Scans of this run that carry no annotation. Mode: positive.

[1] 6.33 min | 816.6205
top [60-100%]: m/z 758.5693
mid [5-25%]: m/z 816.6243 184.0738

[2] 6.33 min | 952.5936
top [60-100%]: m/z 758.5691
mid [5-25%]: m/z 952.5977 184.0742

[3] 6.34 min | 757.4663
top [60-100%]: m/z 184.0745
mid [5-25%]: m/z 185.0766
low [0-5%]: m/z 186.0828 124.9989

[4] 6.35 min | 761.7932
top [60-100%]: m/z 184.0751
high [25-60%]: m/z 186.0792 185.0779
mid [5-25%]: m/z 759.1373 187.0814
low [0-5%]: m/z 125.0010

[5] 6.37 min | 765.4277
top [60-100%]: m/z 624.5062
mid [5-25%]: m/z 623.5000 580.5374 579.5336

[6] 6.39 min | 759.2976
top [60-100%]: m/z 184.0737
high [25-60%]: m/z 185.0762
mid [5-25%]: m/z 757.1384 184.9634 125.0004
low [0-5%]: m/z 497.3441 496.3391 86.0979

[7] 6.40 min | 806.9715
top [60-100%]: m/z 184.0732
high [25-60%]: m/z 747.4930 623.4975
mid [5-25%]: m/z 786.5921 785.5847 748.5709 601.5128
low [0-5%]: m/z 803.9651 787.5907 784.5765 748.5087 624.5065 185.0768 146.9809 124.9999

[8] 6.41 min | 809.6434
top [60-100%]: m/z 184.0737
high [25-60%]: m/z 185.0762
mid [5-25%]: m/z 806.9914 125.0001
low [0-5%]: m/z 523.3576 184.9628 86.0980

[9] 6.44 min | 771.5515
top [60-100%]: m/z 582.5419 184.0734
high [25-60%]: m/z 581.5405 580.5333
mid [5-25%]: m/z 758.5665 754.5629 579.5303 185.0762
low [0-5%]: m/z 769.1268 759.5852 741.5189 740.5216 740.4923 709.4841 630.5345 600.5010 599.5065 575.4877 125.0004

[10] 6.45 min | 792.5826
top [60-100%]: m/z 792.5820
high [25-60%]: m/z 184.0733
mid [5-25%]: m/z 785.5872 784.5826 783.5677 782.5629 759.5666 758.5623 651.5219 607.5516
low [0-5%]: m/z 790.0581 650.5359 649.5174 606.5546 605.5507 186.0755 185.0762

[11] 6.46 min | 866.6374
top [60-100%]: m/z 808.5811
mid [5-25%]: m/z 866.6328 184.0732

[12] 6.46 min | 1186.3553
top [60-100%]: m/z 808.5809 784.5789
high [25-60%]: m/z 1186.3386 806.5626 746.5662
mid [5-25%]: m/z 830.5684 830.5449 809.5864 807.5709 804.5409 785.5870 782.5504 780.5681 780.5387 758.5675 184.0725
low [0-5%]: m/z 831.5616 820.5674 809.6169 807.5234 797.5793 796.6010 796.5693 782.5965 759.5934 747.5925 747.5546 721.4571

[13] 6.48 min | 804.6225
top [60-100%]: m/z 746.5683
high [25-60%]: m/z 784.5818 184.0728
mid [5-25%]: m/z 745.4728 621.4809
low [0-5%]: m/z 785.5866 783.5698 782.5706

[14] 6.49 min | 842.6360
top [60-100%]: m/z 784.5823
mid [5-25%]: m/z 842.6353 184.0736

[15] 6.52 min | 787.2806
top [60-100%]: m/z 184.0748
high [25-60%]: m/z 185.0771
mid [5-25%]: m/z 784.5823 772.5795 186.0792
low [0-5%]: m/z 785.5875 785.0646 773.5853 187.0816 125.0005

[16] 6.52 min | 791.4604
top [60-100%]: m/z 606.5533
high [25-60%]: m/z 650.5199
mid [5-25%]: m/z 605.5510 184.0741
low [0-5%]: m/z 185.0788

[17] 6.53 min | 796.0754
top [60-100%]: m/z 784.5840 184.0749
high [25-60%]: m/z 785.5895
mid [5-25%]: m/z 796.0724 748.4988 747.4944 624.5056 623.5012 580.5408 579.5382
low [0-5%]: m/z 794.0226 786.5901 766.5641

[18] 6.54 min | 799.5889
top [60-100%]: m/z 799.5906
mid [5-25%]: m/z 797.5875 796.5823 785.5878 784.5890 773.5874 772.5828 184.0742
low [0-5%]: m/z 792.5859 790.5965 186.0775 185.0775

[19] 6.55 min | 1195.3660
top [60-100%]: m/z 786.5907 785.5903 784.5809
mid [5-25%]: m/z 809.6024 808.5871 808.5663 806.5715 787.5972 184.0740
low [0-5%]: m/z 1078.7744 822.5485 820.5833 810.6328 810.5902 807.6066 807.5604 803.5533 797.5908 796.5872 788.6134 773.5956 772.5826 766.5797 528.3450

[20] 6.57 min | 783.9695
top [60-100%]: m/z 184.0737
mid [5-25%]: m/z 782.0671
low [0-5%]: m/z 766.5718 125.0001

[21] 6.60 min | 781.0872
top [60-100%]: m/z 734.5632 184.0726
mid [5-25%]: m/z 781.0775 772.5826 760.5728 759.5739 753.5821 736.5930 735.5708 731.6054 722.4770 721.4789 639.5192 601.5375 601.5164
low [0-5%]: m/z 773.5892 772.6396 767.5609 761.5696 759.5439 758.5699 753.5493 742.5576 736.5666 598.4982 597.4988 570.5185 185.0766

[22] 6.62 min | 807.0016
top [60-100%]: m/z 623.4973 184.0737
high [25-60%]: m/z 785.5856 784.5801 747.4909
mid [5-25%]: m/z 786.5908 748.4950 624.5039 601.5171 185.0763 146.9823
low [0-5%]: m/z 748.5523

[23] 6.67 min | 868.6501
top [60-100%]: m/z 810.5983
mid [5-25%]: m/z 868.6507 184.0733

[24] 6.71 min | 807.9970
top [60-100%]: m/z 184.0733
mid [5-25%]: m/z 782.5605
low [0-5%]: m/z 805.9834 784.5930 762.5864 749.5070 748.5333 748.4955 748.4696 724.4905 624.5142 624.4933 185.0737 124.9987

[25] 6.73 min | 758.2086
top [60-100%]: m/z 184.0739
mid [5-25%]: m/z 185.0768
low [0-5%]: m/z 740.6110 125.0005

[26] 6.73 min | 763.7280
top [60-100%]: m/z 184.0739
high [25-60%]: m/z 186.0782 185.0767
mid [5-25%]: m/z 761.1434 187.0806
low [0-5%]: m/z 125.0001

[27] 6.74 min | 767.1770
top [60-100%]: m/z 626.5173
mid [5-25%]: m/z 625.5194 184.0728
low [0-5%]: m/z 765.1384 763.6003 763.5678 760.5930 341.3081 185.0751

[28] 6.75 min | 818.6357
top [60-100%]: m/z 760.5831
mid [5-25%]: m/z 184.0738

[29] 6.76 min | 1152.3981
top [60-100%]: m/z 783.5661 782.5657 761.5803 760.5817
high [25-60%]: m/z 784.5703
mid [5-25%]: m/z 762.5856 723.4982 184.0738
low [0-5%]: m/z 784.6397 724.4970 600.5061 599.4977

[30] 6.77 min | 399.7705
top [60-100%]: m/z 321.2101
mid [5-25%]: m/z 399.7691 339.2139 295.1886
low [0-5%]: m/z 322.2216 322.2097 293.1929 163.0133 162.9477 125.0016 86.0987

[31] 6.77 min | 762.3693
top [60-100%]: m/z 184.0736
high [25-60%]: m/z 185.0764
mid [5-25%]: m/z 760.1436 186.0780 125.0003
low [0-5%]: m/z 86.0978

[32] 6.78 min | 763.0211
top [60-100%]: m/z 184.0739
high [25-60%]: m/z 185.0768
mid [5-25%]: m/z 186.0782
low [0-5%]: m/z 760.1445 125.0002 86.0976

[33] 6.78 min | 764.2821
top [60-100%]: m/z 184.0737
high [25-60%]: m/z 186.0778 185.0768
mid [5-25%]: m/z 579.5356 187.0809
low [0-5%]: m/z 762.1413 761.5726 760.5920 623.5173 125.0000

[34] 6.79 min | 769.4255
top [60-100%]: m/z 760.5825
high [25-60%]: m/z 761.5863 184.0738
mid [5-25%]: m/z 628.5359
low [0-5%]: m/z 185.0750

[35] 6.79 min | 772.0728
top [60-100%]: m/z 761.5811 760.5810 184.0733
mid [5-25%]: m/z 772.0754 762.5887 724.4985 723.4918 600.5055 599.4969 185.0760
low [0-5%]: m/z 578.5203 577.5232 504.3431 146.9823 125.0002

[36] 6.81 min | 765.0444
top [60-100%]: m/z 184.0729
high [25-60%]: m/z 580.5349 579.5347 186.0780 185.0765
mid [5-25%]: m/z 762.5781 761.5963 761.5797 760.5623 748.5934 624.5022 266.2899 187.0794
low [0-5%]: m/z 750.6583 364.2624 337.2880 86.0982

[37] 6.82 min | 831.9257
top [60-100%]: m/z 811.6027 810.6033 184.0739
high [25-60%]: m/z 773.5902
mid [5-25%]: m/z 812.6278 812.5863 786.5600 773.5372 649.5136 600.4955 578.5432 185.0763
low [0-5%]: m/z 821.1229 810.5505 808.5776 787.6080 783.5638 773.6364 773.5005 772.6252 772.5997 772.4879 724.4910 600.5207 125.0015

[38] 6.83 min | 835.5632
top [60-100%]: m/z 184.0736
high [25-60%]: m/z 185.0762
mid [5-25%]: m/z 832.9229 125.0002
low [0-5%]: m/z 525.3754 86.0976

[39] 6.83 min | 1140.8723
top [60-100%]: m/z 760.5768
high [25-60%]: m/z 761.5911
mid [5-25%]: m/z 835.6072 762.5807 184.0730
low [0-5%]: m/z 1140.8555 786.5870 782.5518 185.0771

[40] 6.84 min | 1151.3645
top [60-100%]: m/z 782.5621 760.5786
mid [5-25%]: m/z 1151.3480 810.6055 786.5982 761.5915 184.0718
low [0-5%]: m/z 1134.7919 811.6003 786.6301 786.5746 783.5789 783.5499 770.5914 763.5823 762.5964 761.5743 761.5402 760.6607 755.6255 749.6088 748.5786 733.6186 723.5052 723.4761

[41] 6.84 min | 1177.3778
top [60-100%]: m/z 760.5815
high [25-60%]: m/z 1177.3676 808.5812 786.5985 783.5680 782.5593 761.5848
mid [5-25%]: m/z 835.5930 834.6232 834.5915 833.5828 833.5602 832.5875 811.5947 810.6002 809.5847 787.5980 784.5858 748.5734 184.0730
low [0-5%]: m/z 835.6131 800.6074 795.5875 762.5878 762.5715 758.5632 749.5099 723.4913

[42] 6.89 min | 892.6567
top [60-100%]: m/z 834.5989
mid [5-25%]: m/z 892.6491 184.0738

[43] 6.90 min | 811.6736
top [60-100%]: m/z 184.0740
high [25-60%]: m/z 185.0765
mid [5-25%]: m/z 808.9991 184.9640 125.0009
low [0-5%]: m/z 527.3308 525.3740 524.3666 184.8513 86.0985

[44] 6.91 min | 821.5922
top [60-100%]: m/z 810.5920 184.0735
mid [5-25%]: m/z 812.6008 811.6096 773.5199 649.5265 185.0763
low [0-5%]: m/z 819.0079 814.6171 813.6254 789.5878 788.6227 787.6045 786.6145 773.4802 749.5052

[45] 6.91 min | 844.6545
top [60-100%]: m/z 786.5982
mid [5-25%]: m/z 844.6519 184.0740

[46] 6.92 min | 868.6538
top [60-100%]: m/z 810.5983
mid [5-25%]: m/z 868.6486 184.0739

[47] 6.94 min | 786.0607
top [60-100%]: m/z 184.0744
mid [5-25%]: m/z 784.0784 524.3689 184.9640 125.0010
low [0-5%]: m/z 603.5341 506.3557 502.3286 185.1696 185.0708 184.8514 86.0989

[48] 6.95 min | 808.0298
top [60-100%]: m/z 787.6046 786.5977
high [25-60%]: m/z 788.6015 184.0746
mid [5-25%]: m/z 749.5065 625.5133 185.0775
low [0-5%]: m/z 603.5361

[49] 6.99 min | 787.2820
top [60-100%]: m/z 184.0740
high [25-60%]: m/z 185.0766
mid [5-25%]: m/z 785.0798 184.9637 125.0009
low [0-5%]: m/z 525.3730 524.3705 86.0982

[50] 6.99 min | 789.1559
top [60-100%]: m/z 184.0741
high [25-60%]: m/z 185.0768
mid [5-25%]: m/z 786.6010 774.6005 186.0784
low [0-5%]: m/z 787.6000 125.0000

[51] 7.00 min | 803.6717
top [60-100%]: m/z 184.0735
high [25-60%]: m/z 786.5942 745.5981
mid [5-25%]: m/z 798.5982 796.5789 743.5818 662.5554 604.5479
low [0-5%]: m/z 788.6183 787.6107 787.5789 785.6429 775.5974 774.5953 744.5792 743.5529 737.4996 613.5192 603.5262 465.3433 388.2954 185.0745

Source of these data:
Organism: Homo sapiens
Method: positive mode QTOF
Clinical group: bipolar disorder (type I)
Material: fasted plasma
Title: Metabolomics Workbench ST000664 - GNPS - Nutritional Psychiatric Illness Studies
